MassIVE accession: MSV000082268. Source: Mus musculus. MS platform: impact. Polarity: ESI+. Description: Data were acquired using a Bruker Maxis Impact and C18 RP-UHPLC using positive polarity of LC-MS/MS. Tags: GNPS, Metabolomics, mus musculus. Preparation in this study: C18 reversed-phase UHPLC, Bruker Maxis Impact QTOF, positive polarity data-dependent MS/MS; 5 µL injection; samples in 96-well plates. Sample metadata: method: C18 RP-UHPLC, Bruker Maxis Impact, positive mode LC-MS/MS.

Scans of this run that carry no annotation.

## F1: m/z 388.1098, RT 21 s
Weak, <5%: [209.064]
Medium, 5-20%: [97.027 112.024 131.046 134.027 136.040 136.074 140.014 144.066 162.021 162.056 164.071 170.030 179.047 182.082 185.035 192.066 194.082 199.068 211.071 235.020 238.070 245.058 257.077 291.067 308.092 355.072 386.104]
Strong, >20%: [84.045 130.049 137.045 142.032 177.033 208.059 231.042 243.042]

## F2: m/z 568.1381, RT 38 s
Weak, <5%: [181.061 215.047 244.043 346.056 422.085]
Medium, 5-20%: [130.049 131.046 136.039 140.016 142.031 170.025 178.036 232.047 245.059 271.020 288.065 306.077 475.094 476.097 550.125]
Strong, >20%: [177.032 231.043 235.019 243.042 421.085]

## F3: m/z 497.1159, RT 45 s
Weak, <5%: [142.085]
Medium, 5-20%: [130.050 137.063 159.059 177.032 231.043 261.128 293.098 348.070 428.036 437.152 438.156]
Strong, >20%: [136.061]

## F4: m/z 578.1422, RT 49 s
Weak, <5%: [142.086 298.071 335.078 349.076]
Medium, 5-20%: [137.063 184.096 238.071 243.042 259.110 275.084 293.100 296.095 323.089 341.097 429.028 438.153 504.169 505.172 566.196]
Strong, >20%: [136.062 295.095 348.072 428.036 437.154 503.162]

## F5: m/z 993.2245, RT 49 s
Weak, <5%: [335.084 341.094 438.156 503.165]
Medium, 5-20%: [159.058 177.032 250.093 306.075 348.070 419.104 465.129 517.117 548.185 568.195 647.165 864.180]
Strong, >20%: [437.152 464.127 566.195 567.196 646.161 993.225]

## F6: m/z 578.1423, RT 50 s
Weak, <5%: [261.130 313.101 327.122 340.105]
Medium, 5-20%: [137.065 238.074 243.043 259.110 293.097 296.096 323.087 341.102 348.071 452.129 504.162 505.158]
Strong, >20%: [136.061 295.092 428.037 437.152 503.161]

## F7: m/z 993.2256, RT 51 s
Weak, <5%: [136.063 465.127 503.162 517.114 647.169 864.184]
Medium, 5-20%: [159.058 177.033 250.094 306.077 348.070 419.105 548.183 568.194 601.138 646.158]
Strong, >20%: [437.153 464.127 566.194 567.196 993.223]

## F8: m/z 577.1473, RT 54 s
Weak, <5%: [192.035 324.097 503.155 577.142]
Medium, 5-20%: [120.045 176.055 296.098 323.088 327.121 341.098 348.073 428.035]
Strong, >20%: [136.062 295.093]

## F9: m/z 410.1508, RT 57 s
Weak, <5%: [144.082]
Medium, 5-20%: [120.044 153.053 159.091 189.074 231.068]
Strong, >20%: [146.059 188.071 205.098]

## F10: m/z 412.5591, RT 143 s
Weak, <5%: [137.062 335.064]
Medium, 5-20%: [136.931 299.046 317.054 359.067 379.011 397.021]
Strong, >20%: [136.061]

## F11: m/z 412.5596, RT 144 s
Weak, <5%: [317.058 359.064]
Medium, 5-20%: [136.931 137.064 154.941 299.046 335.067 379.012 397.022]
Strong, >20%: [136.061]

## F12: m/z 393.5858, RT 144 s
Weak, <5%: [198.065 232.083]
Medium, 5-20%: [137.063 172.087 178.071 243.087 341.124 359.133]
Strong, >20%: [136.061]
